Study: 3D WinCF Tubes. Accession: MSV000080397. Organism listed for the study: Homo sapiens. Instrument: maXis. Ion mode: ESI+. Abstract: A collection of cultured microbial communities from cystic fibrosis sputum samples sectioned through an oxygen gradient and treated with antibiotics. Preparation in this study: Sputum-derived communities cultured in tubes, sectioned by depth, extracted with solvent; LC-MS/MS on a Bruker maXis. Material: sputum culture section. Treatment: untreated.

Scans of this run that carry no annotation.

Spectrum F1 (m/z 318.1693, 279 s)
118.069 ... 15
130.068 ... 15
149.890 ... 14
158.059 ... 18
159.066 ... 100
160.071 ... 32
168.078 ... 19
172.077 ... 57
179.800 ... 13
183.069 ... 13
184.074 ... 35
186.092 ... 49
188.070 ... 13
198.090 ... 25
200.104 ... 13
212.112 ... 13
256.170 ... 39
318.170 ... 13

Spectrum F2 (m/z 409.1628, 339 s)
84.961 ... 9
107.088 ... 8
124.076 ... 8
127.112 ... 8
129.072 ... 12
131.110 ... 9
147.119 ... 12
184.072 ... 9
194.006 ... 11
202.107 ... 9
232.045 ... 8
246.077 ... 8
261.160 ... 13
302.984 ... 9
323.175 ... 9
347.146 ... 9
389.208 ... 8
409.161 ... 100

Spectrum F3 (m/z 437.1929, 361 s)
159.008 ... 7
167.097 ... 8
176.978 ... 9
180.136 ... 9
183.002 ... 8
194.867 ... 9
225.159 ... 8
257.957 ... 7
266.283 ... 8
267.998 ... 9
303.117 ... 8
304.127 ... 10
305.991 ... 8
317.917 ... 8
318.056 ... 8
354.139 ... 8
376.030 ... 9
437.193 ... 100

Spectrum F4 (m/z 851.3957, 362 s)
118.082 ... 7
130.062 ... 8
143.077 ... 8
164.015 ... 7
198.954 ... 7
219.115 ... 7
437.192 ... 100
437.269 ... 9
438.191 ... 36
439.190 ... 8
439.271 ... 7
493.238 ... 10
529.925 ... 8
537.982 ... 7
614.006 ... 7
622.656 ... 7
659.030 ... 9
757.016 ... 7

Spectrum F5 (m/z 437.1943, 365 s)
99.041 ... 3
107.090 ... 4
120.091 ... 4
145.051 ... 3
151.010 ... 3
163.062 ... 3
203.140 ... 3
223.947 ... 3
240.937 ... 3
243.099 ... 3
282.205 ... 3
303.117 ... 8
320.194 ... 3
321.212 ... 3
338.738 ... 3
384.368 ... 3
393.159 ... 4
437.195 ... 100

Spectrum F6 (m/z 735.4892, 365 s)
125.032 ... 12
135.114 ... 11
164.158 ... 9
248.845 ... 9
280.221 ... 11
319.163 ... 9
321.292 ... 10
354.885 ... 10
437.088 ... 11
437.191 ... 100
437.246 ... 10
438.196 ... 42
439.196 ... 14
471.172 ... 10
533.102 ... 10
565.176 ... 10
657.145 ... 10
696.481 ... 9

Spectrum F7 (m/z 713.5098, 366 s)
184.074 ... 9
198.117 ... 9
256.192 ... 10
263.030 ... 9
282.274 ... 14
299.305 ... 100
300.308 ... 21
301.854 ... 9
409.200 ... 10
430.134 ... 9
437.193 ... 18
437.231 ... 10
487.174 ... 9
506.130 ... 9
536.140 ... 9
555.169 ... 10
557.170 ... 11
586.401 ... 9

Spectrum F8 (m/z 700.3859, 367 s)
183.091 ... 7
184.073 ... 36
185.009 ... 6
185.076 ... 9
190.911 ... 7
285.191 ... 7
286.180 ... 100
286.327 ... 6
287.186 ... 32
289.187 ... 7
309.927 ... 7
384.033 ... 6
437.198 ... 23
438.197 ... 12
529.126 ... 6
577.262 ... 7
640.010 ... 6
658.997 ... 7

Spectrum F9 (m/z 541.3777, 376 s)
88.013 ... 3
104.912 ... 3
104.939 ... 4
134.931 ... 3
176.072 ... 4
184.082 ... 4
252.764 ... 3
270.185 ... 61
271.190 ... 13
272.201 ... 100
273.205 ... 24
274.221 ... 3
311.159 ... 4
319.184 ... 3
334.954 ... 3
447.783 ... 4
475.222 ... 4
532.950 ... 3

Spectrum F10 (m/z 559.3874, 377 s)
123.074 ... 5
136.869 ... 6
149.086 ... 6
172.081 ... 6
249.880 ... 6
270.183 ... 40
271.187 ... 23
272.201 ... 100
272.265 ... 7
273.203 ... 19
288.194 ... 56
289.199 ... 20
391.131 ... 5
394.190 ... 5
407.889 ... 6
413.089 ... 5
417.736 ... 5
483.110 ... 6

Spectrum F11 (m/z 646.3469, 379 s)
89.059 ... 24
126.101 ... 25
130.910 ... 25
183.098 ... 22
230.141 ... 19
314.274 ... 22
315.039 ... 22
315.106 ... 97
316.102 ... 32
353.229 ... 21
353.263 ... 24
354.232 ... 29
377.211 ... 20
398.042 ... 23
424.926 ... 22
475.213 ... 40
499.288 ... 100
646.356 ... 58

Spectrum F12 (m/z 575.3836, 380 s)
129.067 ... 14
141.104 ... 10
193.140 ... 10
200.190 ... 13
229.147 ... 10
260.037 ... 12
288.195 ... 100
289.197 ... 29
290.202 ... 12
290.934 ... 10
309.161 ... 11
310.883 ... 11
326.155 ... 11
346.839 ... 13
366.867 ... 12
430.113 ... 12
439.948 ... 12
454.836 ... 13

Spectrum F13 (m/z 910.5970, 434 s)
127.038 ... 14
144.061 ... 14
162.077 ... 62
175.134 ... 14
195.001 ... 15
243.976 ... 15
320.254 ... 15
333.969 ... 15
469.247 ... 14
509.596 ... 16
577.518 ... 100
578.528 ... 39
579.553 ... 14
580.541 ... 17
709.372 ... 15
714.532 ... 13
730.831 ... 15
761.366 ... 14

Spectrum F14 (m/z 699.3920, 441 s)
138.050 ... 8
159.846 ... 9
163.057 ... 9
184.047 ... 9
184.072 ... 100
242.284 ... 11
249.139 ... 9
266.105 ... 10
297.202 ... 10
313.281 ... 10
364.284 ... 14
366.147 ... 8
373.218 ... 9
405.256 ... 8
423.280 ... 8
462.195 ... 8
526.290 ... 11
699.390 ... 18

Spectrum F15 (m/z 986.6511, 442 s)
184.077 ... 4
216.062 ... 5
310.308 ... 4
319.216 ... 4
341.304 ... 33
342.306 ... 14
343.313 ... 6
421.276 ... 8
455.688 ... 4
464.315 ... 24
480.301 ... 4
482.322 ... 100
483.326 ... 35
484.330 ... 12
504.305 ... 4
505.311 ... 6
561.311 ... 5
607.566 ... 4

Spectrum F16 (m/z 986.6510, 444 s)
180.043 ... 8
184.071 ... 15
341.304 ... 59
341.373 ... 7
342.302 ... 13
343.316 ... 7
344.750 ... 10
421.267 ... 12
450.159 ... 8
464.311 ... 27
465.313 ... 14
482.322 ... 100
483.331 ... 19
484.329 ... 13
485.335 ... 8
549.310 ... 8
851.651 ... 8
859.081 ... 9

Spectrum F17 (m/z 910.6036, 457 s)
134.014 ... 9
144.068 ... 10
162.079 ... 12
164.013 ... 10
168.039 ... 9
231.104 ... 9
283.018 ... 10
340.293 ... 20
346.191 ... 10
356.073 ... 9
477.175 ... 10
577.521 ... 100
578.518 ... 43
579.530 ... 18
669.417 ... 14
762.500 ... 17
853.683 ... 10
910.602 ... 12

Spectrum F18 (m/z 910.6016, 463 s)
121.102 ... 13
162.076 ... 50
163.074 ... 12
235.007 ... 13
335.100 ... 13
346.195 ... 10
355.136 ... 11
442.244 ... 11
577.518 ... 100
578.522 ... 33
578.567 ... 15
579.525 ... 30
607.347 ... 12
649.504 ... 11
762.492 ... 14
792.503 ... 13
906.636 ... 11
910.588 ... 20

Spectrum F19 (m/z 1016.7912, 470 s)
204.090 ... 9
299.049 ... 9
321.240 ... 12
385.448 ... 10
418.029 ... 9
577.375 ... 12
577.516 ... 100
578.419 ... 11
578.524 ... 39
579.524 ... 18
605.540 ... 10
664.484 ... 9
714.494 ... 8
718.537 ... 25
719.543 ... 17
719.592 ... 11
725.562 ... 18
726.552 ... 10

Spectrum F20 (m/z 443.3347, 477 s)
109.101 ... 20
124.119 ... 14
126.051 ... 11
178.008 ... 13
185.035 ... 13
190.132 ... 7
199.024 ... 13
202.166 ... 17
208.222 ... 11
227.075 ... 8
237.040 ... 10
296.092 ... 13
302.036 ... 6
368.326 ... 8
399.299 ... 10
424.065 ... 9
438.530 ... 7
443.331 ... 100

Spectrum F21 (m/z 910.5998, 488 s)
162.076 ... 35
162.109 ... 11
337.312 ... 7
339.288 ... 25
575.498 ... 9
577.518 ... 100
578.227 ... 8
578.518 ... 39
579.539 ... 10
609.430 ... 8
617.317 ... 7
707.530 ... 7
762.510 ... 13
763.498 ... 8
835.094 ... 8
853.699 ... 12
856.612 ... 8
910.597 ... 11

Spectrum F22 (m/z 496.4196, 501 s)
86.099 ... 15
109.101 ... 13
133.085 ... 32
168.035 ... 16
168.079 ... 14
177.109 ... 21
189.980 ... 12
195.119 ... 13
212.176 ... 15
222.126 ... 14
239.147 ... 22
323.352 ... 14
326.990 ... 13
335.375 ... 14
340.869 ... 15
397.913 ... 13
445.655 ... 16
494.562 ... 100

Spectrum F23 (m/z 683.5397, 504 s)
126.014 ... 8
140.139 ... 8
193.159 ... 9
210.117 ... 9
222.115 ... 8
233.200 ... 10
256.265 ... 10
350.257 ... 9
353.266 ... 100
354.270 ... 42
355.259 ... 7
363.345 ... 8
379.387 ... 7
447.354 ... 9
497.441 ... 9
607.394 ... 8
628.369 ... 7
650.612 ... 8

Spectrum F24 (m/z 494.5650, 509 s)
122.878 ... 7
123.116 ... 8
152.015 ... 8
169.054 ... 10
184.076 ... 8
208.065 ... 9
223.225 ... 8
242.290 ... 8
256.265 ... 9
265.110 ... 9
308.112 ... 8
325.157 ... 8
349.253 ... 7
431.210 ... 11
431.323 ... 7
437.242 ... 9
452.270 ... 8
494.565 ... 100

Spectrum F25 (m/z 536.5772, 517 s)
86.101 ... 9
95.083 ... 10
194.119 ... 9
194.889 ... 8
219.913 ... 8
256.263 ... 8
259.287 ... 9
264.317 ... 7
282.282 ... 8
283.199 ... 9
284.298 ... 33
285.312 ... 9
374.847 ... 9
438.214 ... 8
468.984 ... 8
479.390 ... 8
534.350 ... 13
536.575 ... 100

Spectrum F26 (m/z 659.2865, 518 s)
84.085 ... 3
168.044 ... 4
189.171 ... 5
204.080 ... 4
207.096 ... 4
236.095 ... 3
289.122 ... 3
312.082 ... 3
337.023 ... 4
394.083 ... 3
398.247 ... 4
471.238 ... 3
582.248 ... 5
583.247 ... 4
584.240 ... 4
638.313 ... 4
639.303 ... 6
659.285 ... 100

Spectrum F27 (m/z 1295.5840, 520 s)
627.104 ... 12
637.085 ... 11
637.307 ... 44
638.306 ... 16
654.324 ... 16
655.330 ... 38
656.584 ... 12
659.289 ... 100
660.292 ... 21
660.525 ... 12
661.291 ... 11
796.274 ... 12
810.727 ... 12
837.709 ... 11
940.396 ... 12
977.446 ... 12
983.957 ... 12
1295.586 ... 77

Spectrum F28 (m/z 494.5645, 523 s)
85.100 ... 5
108.047 ... 7
119.091 ... 6
140.070 ... 7
147.047 ... 6
179.113 ... 6
242.284 ... 9
254.030 ... 7
270.284 ... 9
270.314 ... 6
271.322 ... 8
275.169 ... 6
276.279 ... 5
283.177 ... 6
307.122 ... 6
374.263 ... 6
392.335 ... 9
494.565 ... 100

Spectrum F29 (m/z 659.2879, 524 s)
82.029 ... 15
121.102 ... 14
124.091 ... 16
128.950 ... 9
140.071 ... 11
164.938 ... 9
190.192 ... 11
239.960 ... 11
264.261 ... 11
299.077 ... 11
390.099 ... 11
391.108 ... 10
394.111 ... 11
405.353 ... 10
503.521 ... 13
604.201 ... 9
638.298 ... 11
659.286 ... 100

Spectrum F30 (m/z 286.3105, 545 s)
102.091 ... 29
109.089 ... 13
116.106 ... 20
118.063 ... 11
124.120 ... 13
145.086 ... 13
146.060 ... 15
147.068 ... 37
150.131 ... 11
154.881 ... 11
162.060 ... 19
175.062 ... 100
176.065 ... 31
177.039 ... 15
186.055 ... 80
187.057 ... 17
188.071 ... 68
284.294 ... 32

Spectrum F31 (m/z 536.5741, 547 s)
107.059 ... 6
155.010 ... 6
163.044 ... 6
172.057 ... 7
211.063 ... 7
242.281 ... 8
264.268 ... 7
284.291 ... 19
285.301 ... 13
323.342 ... 6
332.724 ... 7
391.312 ... 6
397.368 ... 10
398.365 ... 8
488.943 ... 7
507.937 ... 6
519.303 ... 7
536.576 ... 100

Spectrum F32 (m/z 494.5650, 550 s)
71.084 ... 3
85.100 ... 3
86.093 ... 3
105.069 ... 3
138.125 ... 3
161.138 ... 3
187.951 ... 3
203.188 ... 3
235.113 ... 3
256.261 ... 4
270.283 ... 4
271.315 ... 5
280.261 ... 3
307.150 ... 3
475.968 ... 3
492.431 ... 3
492.537 ... 3
494.566 ... 100

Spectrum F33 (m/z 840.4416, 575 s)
123.043 ... 17
184.072 ... 100
243.083 ... 14
297.093 ... 42
305.979 ... 20
316.229 ... 13
438.518 ... 13
492.156 ... 19
493.164 ... 15
578.519 ... 17
763.384 ... 13
778.622 ... 17
779.383 ... 21
780.376 ... 16
780.588 ... 29
822.414 ... 18
823.432 ... 14
837.694 ... 15

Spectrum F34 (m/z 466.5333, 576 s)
110.073 ... 10
111.078 ... 13
121.099 ... 17
160.062 ... 12
160.986 ... 11
164.109 ... 16
170.085 ... 11
207.068 ... 13
244.072 ... 11
305.191 ... 13
326.301 ... 29
377.206 ... 11
377.293 ... 38
378.293 ... 11
405.298 ... 11
406.297 ... 13
423.313 ... 10
466.535 ... 100

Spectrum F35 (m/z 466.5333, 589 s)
85.102 ... 8
137.099 ... 6
150.087 ... 6
153.066 ... 8
159.023 ... 7
208.096 ... 7
210.110 ... 10
242.286 ... 18
258.066 ... 5
261.186 ... 5
270.313 ... 7
285.265 ... 6
368.356 ... 10
379.934 ... 6
382.293 ... 6
394.338 ... 10
433.405 ... 6
466.533 ... 100

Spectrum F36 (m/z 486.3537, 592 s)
52.905 ... 10
127.040 ... 10
136.088 ... 11
167.071 ... 9
185.081 ... 9
225.093 ... 9
229.099 ... 9
255.235 ... 8
260.165 ... 16
262.104 ... 16
278.036 ... 9
305.127 ... 8
363.796 ... 9
374.234 ... 18
375.229 ... 11
376.234 ... 8
483.290 ... 8
486.355 ... 100

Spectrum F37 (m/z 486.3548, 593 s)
98.988 ... 10
100.037 ... 10
109.105 ... 11
127.085 ... 8
166.127 ... 12
194.116 ... 11
244.094 ... 9
261.163 ... 9
262.100 ... 17
264.101 ... 10
283.267 ... 11
305.134 ... 14
316.805 ... 9
374.227 ... 46
375.232 ... 23
417.265 ... 8
427.203 ... 9
486.353 ... 100

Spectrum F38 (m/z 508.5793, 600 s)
95.087 ... 6
97.104 ... 7
147.889 ... 6
179.115 ... 5
189.160 ... 5
220.996 ... 7
223.230 ... 5
256.300 ... 6
269.295 ... 7
270.312 ... 6
282.321 ... 5
366.405 ... 6
394.235 ... 5
426.208 ... 5
464.514 ... 7
483.158 ... 5
503.948 ... 6
508.581 ... 100

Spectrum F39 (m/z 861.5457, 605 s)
219.174 ... 24
415.177 ... 60
416.179 ... 51
417.188 ... 20
471.235 ... 60
472.242 ... 40
527.298 ... 100
528.301 ... 66
550.536 ... 16
563.235 ... 42
581.234 ... 34
583.374 ... 39
619.288 ... 37
637.300 ... 18
676.354 ... 16
725.561 ... 18
732.416 ... 16
787.464 ... 24

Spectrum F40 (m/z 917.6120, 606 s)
415.176 ... 63
416.181 ... 24
417.192 ... 16
471.239 ... 33
473.242 ... 23
527.295 ... 100
528.304 ... 32
563.231 ... 28
581.235 ... 53
582.232 ... 17
621.297 ... 25
637.300 ... 55
638.301 ... 20
639.431 ... 16
693.358 ... 28
694.370 ... 25
731.422 ... 25
732.423 ... 18

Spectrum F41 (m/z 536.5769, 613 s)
95.087 ... 4
116.105 ... 3
130.155 ... 4
153.164 ... 3
167.043 ... 4
256.115 ... 3
281.302 ... 6
282.277 ... 11
282.316 ... 4
284.292 ... 11
284.345 ... 4
311.296 ... 4
426.794 ... 4
449.210 ... 4
501.413 ... 5
522.293 ... 4
534.612 ... 4
536.576 ... 100

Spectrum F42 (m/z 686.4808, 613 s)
101.067 ... 10
120.082 ... 12
126.110 ... 10
155.178 ... 10
205.087 ... 14
215.114 ... 10
244.132 ... 14
251.090 ... 45
269.101 ... 100
285.285 ... 11
305.166 ... 10
307.153 ... 12
308.150 ... 19
311.250 ... 12
319.229 ... 16
325.163 ... 19
465.371 ... 10
572.391 ... 10

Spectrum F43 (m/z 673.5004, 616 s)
111.062 ... 10
117.089 ... 9
157.119 ... 10
225.109 ... 9
234.082 ... 11
263.195 ... 10
263.240 ... 19
265.263 ... 10
333.205 ... 24
335.223 ... 31
411.294 ... 9
466.832 ... 11
670.246 ... 9
670.380 ... 10
670.498 ... 14
670.713 ... 12
671.485 ... 13
673.501 ... 100

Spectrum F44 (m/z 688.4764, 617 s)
205.084 ... 35
227.129 ... 19
233.076 ... 36
244.135 ... 18
251.095 ... 87
262.164 ... 18
263.236 ... 19
269.105 ... 20
291.140 ... 19
326.156 ... 24
336.258 ... 18
362.252 ... 19
549.489 ... 21
551.500 ... 63
631.420 ... 19
685.435 ... 34
686.450 ... 22
688.472 ... 100

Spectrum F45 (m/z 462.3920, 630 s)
95.089 ... 35
136.086 ... 31
156.845 ... 28
163.903 ... 33
182.113 ... 33
217.160 ... 28
226.034 ... 25
233.233 ... 25
236.123 ... 28
242.287 ... 30
248.099 ... 28
298.011 ... 32
298.200 ... 24
351.213 ... 26
420.345 ... 56
423.423 ... 27
460.474 ... 24
462.391 ... 100

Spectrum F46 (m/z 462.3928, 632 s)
90.920 ... 44
141.087 ... 19
191.173 ... 38
207.066 ... 27
242.292 ... 73
248.209 ... 34
338.157 ... 23
342.238 ... 37
350.421 ... 41
352.265 ... 28
360.197 ... 27
385.168 ... 28
394.339 ... 40
420.347 ... 100
422.354 ... 28
462.391 ... 91

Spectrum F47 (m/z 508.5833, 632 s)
94.069 ... 5
141.128 ... 4
155.016 ... 4
167.123 ... 5
167.146 ... 4
188.104 ... 4
218.128 ... 5
259.160 ... 4
261.190 ... 6
268.306 ... 4
270.318 ... 11
418.770 ... 5
425.841 ... 4
435.366 ... 4
441.869 ... 4
492.541 ... 5
506.538 ... 7
508.583 ... 100

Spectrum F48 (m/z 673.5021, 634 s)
88.101 ... 14
95.082 ... 13
115.089 ... 12
119.088 ... 18
155.102 ... 17
155.176 ... 12
177.118 ... 15
191.197 ... 12
227.121 ... 13
241.994 ... 12
247.242 ... 13
261.167 ... 12
276.332 ... 12
391.245 ... 14
534.610 ... 13
537.532 ... 12
671.484 ... 13
673.503 ... 100

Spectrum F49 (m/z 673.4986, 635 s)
80.949 ... 14
122.024 ... 14
163.000 ... 13
173.104 ... 14
209.081 ... 13
221.085 ... 14
238.732 ... 14
251.145 ... 14
260.206 ... 12
299.193 ... 15
335.212 ... 13
391.312 ... 13
444.507 ... 18
534.385 ... 19
585.471 ... 14
631.557 ... 12
671.480 ... 14
673.499 ... 100

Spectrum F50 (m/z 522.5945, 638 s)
117.093 ... 12
153.994 ... 11
174.149 ... 11
196.249 ... 11
205.085 ... 9
218.924 ... 10
270.318 ... 12
308.287 ... 12
349.285 ... 11
398.751 ... 10
450.377 ... 10
480.510 ... 11
481.360 ... 11
505.458 ... 10
520.350 ... 9
520.491 ... 10
520.578 ... 22
522.592 ... 100

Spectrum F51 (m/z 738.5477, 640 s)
120.965 ... 5
164.007 ... 16
165.006 ... 2
237.223 ... 2
247.113 ... 2
260.162 ... 4
261.171 ... 2
559.488 ... 2
577.520 ... 6
578.515 ... 2
598.474 ... 2
599.498 ... 7
619.526 ... 2
695.458 ... 2
697.474 ... 6
698.472 ... 4
736.475 ... 3
738.548 ... 100

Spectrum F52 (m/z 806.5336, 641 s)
145.089 ... 15
146.977 ... 24
175.133 ... 17
184.071 ... 22
185.070 ... 14
261.169 ... 15
333.362 ... 17
481.399 ... 15
626.606 ... 15
662.616 ... 15
663.621 ... 14
736.467 ... 15
738.543 ... 88
739.545 ... 100
740.543 ... 17
751.511 ... 19
763.687 ... 16
802.557 ... 14

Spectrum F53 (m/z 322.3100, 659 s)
95.070 ... 10
97.055 ... 12
110.059 ... 27
111.063 ... 9
119.056 ... 10
121.071 ... 12
124.079 ... 12
140.104 ... 11
150.104 ... 12
161.082 ... 9
202.103 ... 12
208.168 ... 10
226.105 ... 9
226.973 ... 14
238.097 ... 9
263.116 ... 10
320.207 ... 8
322.309 ... 100

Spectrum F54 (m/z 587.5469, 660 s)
117.091 ... 11
184.886 ... 10
200.133 ... 8
203.136 ... 10
275.122 ... 11
282.281 ... 10
284.301 ... 10
369.956 ... 9
392.212 ... 9
446.302 ... 9
453.491 ... 11
477.316 ... 12
477.568 ... 8
495.301 ... 8
545.356 ... 9
584.545 ... 10
585.523 ... 12
587.546 ... 100

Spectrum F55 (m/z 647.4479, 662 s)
168.059 ... 11
176.087 ... 11
183.050 ... 11
191.073 ... 12
193.046 ... 24
211.060 ... 18
211.104 ... 11
212.266 ... 13
222.141 ... 12
229.066 ... 35
287.142 ... 14
363.179 ... 10
378.219 ... 17
379.221 ... 11
535.326 ... 42
536.317 ... 11
645.471 ... 14
647.451 ... 100

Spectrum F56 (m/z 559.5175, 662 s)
101.069 ... 13
124.088 ... 11
168.036 ... 10
179.012 ... 9
280.257 ... 11
284.262 ... 13
295.221 ... 10
311.302 ... 11
321.201 ... 10
413.266 ... 12
420.320 ... 15
424.135 ... 12
427.174 ... 11
445.279 ... 10
519.000 ... 12
553.992 ... 11
557.580 ... 11
559.514 ... 100

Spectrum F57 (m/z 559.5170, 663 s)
101.070 ... 11
110.081 ... 11
184.900 ... 9
215.208 ... 12
222.127 ... 10
243.164 ... 10
309.167 ... 9
447.233 ... 9
447.329 ... 10
449.278 ... 9
468.525 ... 9
516.332 ... 8
556.593 ... 10
557.330 ... 10
557.441 ... 10
557.494 ... 9
557.954 ... 14
559.518 ... 100

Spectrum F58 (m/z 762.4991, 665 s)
184.074 ... 100
185.074 ... 8
213.078 ... 7
265.184 ... 6
286.178 ... 18
327.218 ... 9
355.169 ... 8
371.216 ... 7
406.205 ... 6
415.266 ... 6
534.981 ... 7
564.344 ... 7
575.508 ... 7
753.898 ... 7
759.571 ... 31
760.488 ... 28
760.577 ... 26
762.502 ... 31

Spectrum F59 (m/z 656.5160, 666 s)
124.055 ... 21
205.108 ... 18
261.166 ... 21
282.288 ... 19
298.008 ... 20
310.311 ... 19
341.296 ... 22
407.063 ... 22
427.183 ... 20
497.389 ... 20
498.378 ... 21
502.460 ... 20
567.706 ... 18
588.530 ... 100
589.531 ... 28
610.495 ... 19
653.550 ... 19
654.691 ... 24

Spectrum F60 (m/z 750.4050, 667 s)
87.980 ... 10
124.940 ... 10
164.008 ... 11
184.073 ... 48
251.092 ... 34
274.184 ... 22
511.411 ... 10
575.348 ... 11
606.556 ... 11
635.369 ... 10
687.472 ... 11
709.379 ... 100
710.383 ... 16
711.378 ... 48
712.374 ... 21
746.546 ... 13
747.500 ... 73
748.503 ... 49

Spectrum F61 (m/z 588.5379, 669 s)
119.087 ... 11
158.127 ... 12
219.133 ... 12
237.028 ... 11
242.851 ... 13
255.210 ... 11
275.179 ... 12
296.096 ... 10
328.247 ... 16
466.406 ... 10
476.262 ... 10
505.240 ... 14
532.483 ... 13
563.626 ... 13
573.385 ... 10
585.645 ... 16
586.670 ... 15
588.540 ... 100

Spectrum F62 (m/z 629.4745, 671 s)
121.103 ... 8
168.077 ... 8
263.255 ... 7
264.259 ... 7
265.272 ... 6
286.303 ... 7
291.191 ... 7
319.219 ... 7
319.336 ... 10
323.306 ... 7
395.029 ... 6
438.006 ... 7
442.452 ... 6
561.848 ... 6
575.471 ... 10
591.431 ... 7
594.389 ... 6
629.475 ... 100

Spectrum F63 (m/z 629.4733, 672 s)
90.027 ... 9
137.132 ... 11
147.124 ... 10
151.117 ... 9
165.162 ... 10
191.013 ... 9
258.152 ... 10
275.202 ... 8
303.195 ... 8
313.276 ... 10
317.205 ... 12
318.211 ... 10
321.204 ... 11
562.758 ... 8
590.465 ... 8
626.532 ... 8
627.493 ... 10
629.476 ... 100

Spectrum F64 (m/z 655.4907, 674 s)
158.968 ... 12
179.150 ... 12
190.031 ... 10
204.141 ... 11
226.957 ... 13
241.224 ... 13
253.108 ... 11
288.231 ... 10
317.160 ... 13
317.206 ... 11
339.987 ... 12
482.360 ... 11
518.435 ... 10
519.218 ... 12
588.539 ... 28
653.339 ... 17
653.420 ... 11
655.493 ... 100

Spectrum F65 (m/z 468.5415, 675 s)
141.998 ... 2
151.076 ... 2
224.811 ... 2
242.096 ... 3
242.282 ... 3
288.177 ... 2
352.217 ... 4
395.248 ... 2
408.248 ... 2
449.426 ... 2
466.536 ... 100
468.544 ... 14

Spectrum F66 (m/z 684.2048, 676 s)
221.089 ... 54
225.036 ... 27
239.096 ... 25
240.096 ... 27
281.058 ... 24
288.197 ... 24
295.108 ... 31
341.018 ... 27
355.068 ... 61
356.068 ... 31
359.030 ... 100
360.036 ... 25
429.084 ... 83
430.092 ... 23
431.093 ... 22
615.493 ... 26
615.559 ... 27
616.587 ... 23

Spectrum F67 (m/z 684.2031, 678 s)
221.081 ... 19
225.042 ... 17
239.095 ... 31
299.066 ... 24
355.071 ... 63
356.077 ... 33
357.065 ... 15
358.076 ... 15
359.028 ... 55
361.023 ... 19
429.090 ... 100
430.090 ... 22
431.089 ... 42
489.062 ... 18
615.493 ... 20
616.502 ... 16
617.560 ... 20
682.580 ... 15

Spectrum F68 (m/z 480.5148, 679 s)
177.107 ... 5
197.231 ... 4
226.210 ... 5
228.237 ... 6
229.240 ... 6
242.286 ... 6
254.284 ... 8
256.260 ... 10
257.267 ... 7
258.278 ... 7
282.275 ... 5
284.290 ... 7
285.299 ... 5
369.097 ... 5
418.151 ... 5
421.234 ... 5
478.534 ... 5
480.516 ... 100

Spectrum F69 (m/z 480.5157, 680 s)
120.990 ... 9
143.082 ... 6
185.149 ... 6
217.046 ... 6
228.232 ... 14
228.272 ... 6
229.153 ... 7
256.264 ... 14
257.273 ... 6
282.323 ... 7
284.296 ... 7
298.310 ... 6
308.336 ... 7
369.174 ... 6
396.418 ... 7
412.912 ... 7
477.480 ... 9
480.512 ... 100

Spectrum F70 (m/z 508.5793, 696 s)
85.102 ... 4
139.108 ... 4
213.008 ... 5
242.281 ... 5
254.284 ... 4
255.793 ... 4
256.263 ... 4
256.293 ... 6
258.268 ... 7
269.187 ... 4
282.314 ... 6
287.174 ... 6
287.312 ... 4
336.815 ... 4
371.161 ... 4
469.386 ... 4
492.538 ... 7
508.578 ... 100

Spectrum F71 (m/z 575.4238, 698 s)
101.069 ... 39
106.071 ... 15
141.055 ... 9
171.071 ... 9
201.067 ... 14
215.901 ... 13
266.015 ... 13
282.309 ... 10
305.200 ... 10
351.170 ... 12
427.973 ... 11
429.331 ... 13
463.299 ... 66
464.295 ... 10
573.393 ... 13
573.486 ... 9
573.572 ... 10
575.424 ... 100

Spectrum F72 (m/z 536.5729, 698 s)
81.070 ... 11
129.068 ... 13
160.087 ... 12
190.018 ... 10
240.094 ... 10
252.274 ... 10
282.276 ... 41
282.312 ... 22
283.276 ... 10
284.300 ... 14
286.322 ... 10
297.217 ... 12
340.355 ... 11
492.545 ... 14
531.108 ... 12
533.547 ... 10
534.544 ... 18
536.574 ... 100

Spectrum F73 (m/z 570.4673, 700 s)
109.064 ... 21
131.068 ... 9
138.062 ... 10
147.010 ... 11
153.054 ... 18
156.078 ... 10
162.991 ... 11
177.104 ... 11
181.048 ... 100
182.051 ... 9
282.273 ... 12
283.275 ... 10
296.327 ... 9
328.335 ... 10
384.985 ... 10
490.502 ... 10
550.551 ... 9
568.574 ... 10

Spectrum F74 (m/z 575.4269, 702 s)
97.073 ... 4
134.016 ... 4
151.095 ... 3
164.063 ... 3
176.061 ... 4
181.044 ... 3
226.958 ... 3
280.273 ... 4
284.298 ... 3
351.174 ... 11
352.192 ... 4
370.353 ... 3
463.302 ... 16
464.307 ... 7
474.241 ... 4
531.333 ... 4
573.563 ... 4
575.426 ... 100
